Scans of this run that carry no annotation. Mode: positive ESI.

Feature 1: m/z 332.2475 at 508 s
Mass;I
330.1936;0.311
316.2010;0.252
313.1366;0.302
274.1264;0.428
247.1238;0.319
241.2676;0.395
240.2673;1.000
191.1494;0.386
129.9894;0.504
120.0880;0.378

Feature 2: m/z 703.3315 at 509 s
Mass;I
700.9750;0.483
592.3882;0.475
591.3874;1.000
480.2576;0.610
479.2584;0.941
406.1874;0.441
265.9537;0.424
226.9524;0.729
167.0687;0.491
158.9616;0.466

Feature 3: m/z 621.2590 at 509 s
Mass;I
619.4369;0.618
584.8655;0.506
495.3325;0.742
445.3547;0.506
380.1881;0.517
311.2996;1.000
198.1213;0.528
170.9653;0.472
129.9873;0.494
99.0901;0.483

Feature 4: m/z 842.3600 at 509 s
Mass;I
840.5828;0.757
611.4182;0.664
558.1942;0.561
346.1660;0.729
318.1684;1.000
300.1613;0.664
291.1588;0.570
265.9635;0.551
158.9649;0.598
145.0612;0.523

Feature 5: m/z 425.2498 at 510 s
Mass;I
357.1556;0.792
311.3081;1.000
227.8755;0.750
226.9571;0.792
183.0242;0.813
174.9858;1.000
145.0612;0.771
144.0992;0.854
132.9859;0.917
130.0780;0.834

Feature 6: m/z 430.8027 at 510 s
Mass;I
418.1797;0.458
414.1642;0.408
413.0026;0.300
388.2713;0.317
312.3097;0.392
311.2964;1.000
226.9450;0.333
199.0973;0.333
158.9608;0.617
134.0345;0.458

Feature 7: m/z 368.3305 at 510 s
Mass;I
349.2040;1.000
349.1556;0.704
324.3324;0.778
323.6517;0.630
311.2625;0.574
268.2566;0.630
225.8251;0.759
125.0587;0.574
112.9035;0.908
108.1106;0.704

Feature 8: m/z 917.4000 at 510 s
Mass;I
915.6936;0.664
915.6531;0.589
914.6467;0.572
858.5955;0.546
857.6058;1.000
745.4827;0.529
351.1093;0.748
349.1742;0.513
305.1049;0.622
287.0963;0.513

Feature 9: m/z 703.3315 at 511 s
Mass;I
641.4664;0.510
591.3851;1.000
421.2462;0.490
371.1659;0.500
369.1173;0.471
227.9598;0.471
226.9473;0.932
210.9945;0.461
163.0748;0.461
154.9690;0.578

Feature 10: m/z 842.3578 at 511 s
Mass;I
838.5490;0.617
783.5629;0.638
761.5924;0.872
670.4301;0.692
346.1652;1.000
318.1685;0.777
301.1586;0.713
300.1609;0.724
282.1451;0.852
226.9528;0.830

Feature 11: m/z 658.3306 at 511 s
Mass;I
656.4891;0.176
601.4409;0.485
550.3439;0.170
549.3387;0.138
489.3172;0.451
377.1905;0.172
225.0747;1.000
207.0643;0.389
189.0547;0.275
161.0579;0.222

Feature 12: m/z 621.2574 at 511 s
Mass;I
619.4414;1.000
617.5119;0.405
586.8845;0.405
384.2623;0.341
311.3154;0.349
310.3071;0.500
294.3088;0.421
265.9613;0.436
217.1003;0.405
175.1202;0.452

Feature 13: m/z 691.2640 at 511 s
Mass;I
689.5109;0.878
663.4731;0.397
653.3145;0.412
622.4120;0.405
330.8308;0.397
265.9604;0.596
226.9525;1.000
209.1254;0.397
205.0898;0.458
135.0041;0.405

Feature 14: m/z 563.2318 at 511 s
Mass;I
561.4017;1.000
519.5634;0.285
371.2387;0.315
357.1386;0.358
315.1830;0.279
312.3170;0.279
283.2968;0.285
226.9439;0.303
217.1003;0.333
209.1196;0.267

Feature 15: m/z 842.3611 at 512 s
Mass;I
784.6136;0.752
782.5607;0.691
730.4759;0.701
670.4266;0.835
346.1704;1.000
290.1714;0.763
273.0434;0.794
272.1685;0.722
254.1516;0.979
226.9513;0.886

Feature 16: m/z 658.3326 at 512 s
Mass;I
602.4367;0.268
601.4427;0.656
549.3394;0.443
489.3185;0.633
377.1941;0.244
225.0758;1.000
207.0657;0.396
179.0721;0.296
161.0588;0.339
133.0656;0.254

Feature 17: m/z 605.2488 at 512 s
Mass;I
602.4401;0.554
545.3757;0.545
494.2787;0.661
493.2802;0.645
226.0764;0.479
225.0719;1.000
207.0661;0.587
163.0772;0.479
151.0738;0.479
107.9720;0.479

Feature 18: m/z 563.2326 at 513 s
Mass;I
561.4026;1.000
560.5270;0.635
560.3262;0.552
324.3430;0.562
282.2737;0.739
279.2777;0.531
261.1396;0.542
226.9485;0.781
170.9652;0.521
130.1552;0.531

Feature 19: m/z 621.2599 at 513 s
Mass;I
619.4304;1.000
618.0749;0.454
438.1431;0.482
352.8918;0.418
315.1191;0.436
281.9381;0.491
277.8855;0.436
206.9807;0.436
183.1049;0.436
105.0900;0.445

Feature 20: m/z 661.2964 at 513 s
Mass;I
602.4440;0.262
601.4414;0.389
549.3367;0.290
489.3138;0.353
377.1940;0.295
225.0753;1.000
207.0637;0.478
179.0707;0.264
161.0607;0.171
133.0633;0.141

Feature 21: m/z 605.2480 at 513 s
Mass;I
603.4570;0.614
603.4042;0.749
546.3907;0.427
545.3759;0.749
493.2611;0.386
295.1011;0.398
225.0752;1.000
179.0681;0.398
161.0565;0.509
133.0623;0.713

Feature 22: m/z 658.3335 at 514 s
Mass;I
656.4836;0.118
601.4448;0.580
549.3369;0.293
489.3199;0.343
377.1882;0.126
225.0750;1.000
207.0648;0.396
189.0543;0.180
179.0701;0.407
161.0598;0.369

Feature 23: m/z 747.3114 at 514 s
Mass;I
744.5371;0.420
575.3578;0.161
269.1021;0.179
252.0882;0.169
251.0900;1.000
233.0793;0.161
226.9562;0.138
216.1356;0.141
206.0910;0.147
205.0847;0.499

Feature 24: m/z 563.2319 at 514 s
Mass;I
561.3918;1.000
560.5010;0.440
560.4419;0.333
447.7517;0.340
371.2382;0.347
319.1239;0.340
226.9495;0.745
225.1227;0.340
158.9770;0.411
155.0654;0.418

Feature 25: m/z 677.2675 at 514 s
Mass;I
675.4595;0.944
434.5137;0.747
372.1552;0.704
311.2939;0.676
284.2922;1.000
233.9176;0.704
224.9555;0.761
181.0879;0.648
145.8220;0.634
129.9881;0.634

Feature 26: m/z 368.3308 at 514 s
Mass;I
368.3334;0.830
331.2685;0.547
330.6892;0.585
325.3235;1.000
324.3325;0.830
207.0351;0.849
199.9575;0.641
184.8890;0.792
184.1053;0.906
153.0423;0.585

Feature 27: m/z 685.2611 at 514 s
Mass;I
469.2197;0.582
413.1520;0.595
375.8386;0.620
359.8724;0.570
329.2410;1.000
312.2813;0.608
244.1729;0.823
235.7750;0.886
188.1455;0.544
158.9758;0.544

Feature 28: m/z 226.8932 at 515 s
Mass;I
225.1410;1.000
212.1670;0.724
210.1284;0.638
209.1110;0.809
196.1013;0.489
195.0978;0.500
182.0912;0.564
158.0939;0.500
142.0924;0.564
141.0741;0.564

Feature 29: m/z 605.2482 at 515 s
Mass;I
603.3970;0.772
545.3753;0.727
265.9640;0.485
225.0719;1.000
207.0624;0.401
185.1359;0.302
161.0593;0.416
133.0641;0.450
129.9874;0.351
119.0523;0.312

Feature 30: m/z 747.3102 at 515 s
Mass;I
745.5401;0.285
688.5179;0.338
687.4806;0.249
460.2748;0.186
312.1412;0.178
309.1665;0.220
253.0981;0.202
251.0886;1.000
233.0818;0.267
187.0733;0.202

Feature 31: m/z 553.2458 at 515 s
Mass;I
551.3614;0.281
550.6293;1.000
490.6973;0.219
349.8480;0.214
299.3493;0.219
298.3429;0.228
296.3321;0.281
255.2334;0.201
129.9851;0.197
95.0860;0.237

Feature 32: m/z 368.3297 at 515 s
Mass;I
354.2282;0.822
352.1935;0.733
337.1779;0.889
324.3358;0.711
324.1571;0.711
299.9143;0.644
279.1184;0.778
259.0023;0.711
184.1056;0.956
152.9933;1.000

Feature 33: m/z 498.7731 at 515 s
Mass;I
497.2128;0.456
496.8358;0.444
416.2735;0.511
413.3307;0.556
330.3243;0.467
252.9018;0.478
182.8924;0.611
158.9610;1.000
130.1599;0.567
104.9698;0.578

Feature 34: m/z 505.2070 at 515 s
Mass;I
503.3600;0.618
503.3207;1.000
502.3830;0.605
502.3294;0.526
467.3685;0.526
393.2287;0.553
379.1376;0.526
284.2993;0.723
184.8877;0.671
129.9919;0.684

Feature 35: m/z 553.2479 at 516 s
Mass;I
551.6261;1.000
551.3572;0.282
550.6306;0.907
522.7622;0.250
400.4006;0.255
344.3974;0.255
298.3505;0.546
296.3303;0.213
267.2930;0.208
177.0349;0.255

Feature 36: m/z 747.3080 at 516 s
Mass;I
688.5104;0.825
442.2849;0.887
424.2745;0.670
417.2569;0.701
269.1032;0.649
251.0945;0.814
205.0843;1.000
187.0833;0.629
173.1663;0.587
98.0627;0.557

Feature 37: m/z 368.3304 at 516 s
Mass;I
362.6876;0.731
326.2820;0.612
324.3322;0.657
301.7854;0.672
289.3452;0.687
286.1953;1.000
271.7398;0.821
260.9792;0.597
196.0512;0.761
144.1328;0.552

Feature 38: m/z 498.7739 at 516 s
Mass;I
496.3328;0.644
428.1615;0.627
360.3187;0.831
333.9988;0.627
245.2974;0.763
226.9498;1.000
226.2114;0.780
159.9688;0.661
158.9670;0.796
113.0834;0.678

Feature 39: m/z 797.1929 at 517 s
Mass;I
795.5460;1.000
783.2625;0.437
687.4764;0.430
686.4720;0.830
447.1884;0.400
226.9469;0.919
197.9703;0.333
184.8978;0.407
159.0062;0.415
141.0316;0.363

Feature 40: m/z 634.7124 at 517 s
Mass;I
631.4380;0.536
551.4070;0.310
533.4415;0.310
311.2945;0.435
283.1563;0.381
226.9510;1.000
197.9703;0.286
158.9651;0.315
140.0477;0.351
123.1124;0.315

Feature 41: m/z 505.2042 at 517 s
Mass;I
387.1001;0.678
371.1609;0.780
331.1859;1.000
292.1449;0.644
271.1528;0.627
215.1372;0.831
191.0645;0.746
183.0648;0.780
175.1282;0.695
133.1032;0.678

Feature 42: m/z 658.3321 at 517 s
Mass;I
601.4421;0.260
549.3323;0.260
547.3838;0.294
546.3755;0.307
434.2489;0.333
225.0749;1.000
207.0660;0.223
179.0686;0.475
161.0620;0.305
133.0628;0.218

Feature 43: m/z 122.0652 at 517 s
Mass;I
120.0854;0.183
108.0756;0.268
107.0724;1.000
106.1066;0.115
106.0669;0.762

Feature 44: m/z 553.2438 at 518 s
Mass;I
551.6336;0.781
551.3671;0.895
550.7250;0.518
550.6266;1.000
352.3356;0.421
313.1725;0.368
195.1299;0.377
184.8927;0.474
135.0112;0.404
132.9815;0.395

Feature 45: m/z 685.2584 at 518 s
Mass;I
683.5396;0.985
683.4352;1.000
682.1349;0.785
661.7521;0.708
620.3864;0.693
553.4045;0.693
349.8929;0.693
282.9454;0.693
215.1344;0.708
129.9897;0.785

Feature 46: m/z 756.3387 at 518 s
Mass;I
753.5318;0.651
753.4929;0.519
645.4046;0.623
584.3923;1.000
532.3057;0.557
472.2595;0.924
320.1474;0.708
260.9281;0.509
228.1252;0.613
144.0851;0.566

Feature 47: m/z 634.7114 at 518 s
Mass;I
312.2996;0.582
311.2894;0.791
283.2613;0.858
226.9494;0.703
219.0579;0.484
216.9246;0.528
179.0745;0.561
155.1054;0.539
138.0623;0.495
122.0978;1.000

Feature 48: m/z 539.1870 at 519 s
Mass;I
537.3414;0.126
498.2814;0.434
497.2747;1.000
442.2325;0.126
441.2175;0.336
371.1598;0.094
297.2802;0.083
252.8745;0.110
252.0513;0.083
148.1168;0.099

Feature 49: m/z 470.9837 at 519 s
Mass;I
469.3919;0.102
400.3291;0.083
312.8521;0.076
268.0276;0.076
267.9833;0.068
197.9704;0.067
172.1157;1.000
129.9865;0.081
117.0601;0.075
116.0543;0.430

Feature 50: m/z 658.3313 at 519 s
Mass;I
601.4469;0.199
549.3361;0.179
546.3777;0.308
489.3196;0.405
225.0749;1.000
207.0648;0.360
197.0831;0.130
179.0709;0.163
151.0744;0.143
133.0657;0.148

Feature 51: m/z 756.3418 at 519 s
Mass;I
750.5754;0.396
696.5128;0.428
644.4109;0.415
585.3882;0.497
584.3825;1.000
472.2710;0.422
320.1520;0.981
317.1670;0.503
274.1418;0.535
228.1380;0.453

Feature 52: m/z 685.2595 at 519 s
Mass;I
681.5374;0.505
668.7747;0.545
619.3757;0.545
465.2426;0.505
371.1662;0.733
330.2486;0.515
243.9403;1.000
197.9424;0.604
147.1109;0.485
133.0894;0.525

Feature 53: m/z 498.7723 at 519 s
Mass;I
496.8377;0.398
352.1041;0.370
346.7839;0.261
283.2720;0.261
227.9510;0.268
226.9450;0.377
161.0228;0.297
158.9604;1.000
156.1333;0.254
141.9739;0.283

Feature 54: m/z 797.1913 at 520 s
Mass;I
795.5441;1.000
686.4631;0.532
574.3370;0.652
556.3249;0.546
545.4926;0.340
413.2056;0.369
371.1576;0.475
226.9485;0.575
184.8924;0.326
162.0523;0.348

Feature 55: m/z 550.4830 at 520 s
Mass;I
525.6194;0.611
481.2669;1.000
460.7065;0.556
414.2864;0.833
413.2662;0.667
306.9277;0.639
280.3336;0.708
226.9425;0.556
131.0675;0.597
129.9852;0.570

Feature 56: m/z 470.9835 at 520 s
Mass;I
469.3840;0.187
229.0791;0.113
204.0983;0.119
174.1120;0.178
173.1152;0.197
172.1133;1.000
129.9947;0.132
116.0540;0.844
107.0847;0.121
105.0718;0.119

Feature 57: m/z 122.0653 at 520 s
Mass;I
120.0816;0.159
108.0859;0.266
108.0714;0.229
107.0741;1.000
106.9241;0.168
106.0665;0.561

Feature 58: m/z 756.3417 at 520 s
Mass;I
645.4113;0.451
644.4245;0.363
585.4022;0.322
584.3834;0.717
320.1491;1.000
302.1367;0.403
292.1552;0.375
275.1404;0.371
226.9513;0.439
121.0607;0.331

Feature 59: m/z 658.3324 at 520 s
Mass;I
656.4617;0.389
601.4445;0.438
549.3317;0.552
546.3793;0.330
434.2479;0.453
226.0734;0.626
225.0745;0.872
207.0632;1.000
179.0739;0.453
165.0582;0.414

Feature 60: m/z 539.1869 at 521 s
Mass;I
537.3909;0.721
537.3400;0.508
498.2797;0.713
497.2738;1.000
443.2367;0.426
441.2105;0.533
226.9603;0.402
211.0842;0.451
199.1397;0.443
184.8934;0.680

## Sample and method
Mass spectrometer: maXis
Study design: A library of natural product phytochemical standards was analysed by LC-MS/MS to build spectral library entries. Each well holds a pooled mixture of compounds from one library plate row, with no biological comparison.
Preparation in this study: Compounds diluted from 10 mM DMSO stock into methanol to 10 µM; Kinetex C18 column, 7 min water-acetonitrile gradient with 0.1% formic acid, Bruker maXis qTOF, positive ESI, data-dependent MS/MS.
Sample: run type: standard; material: Cyclo(tryptophyltryptophyl); method: Bruker maXis qTOF, C18, positive ESI, data-dependent MS/MS; extract: methanol
Project: Pretwick Phytochemical Library (NIH)
Repository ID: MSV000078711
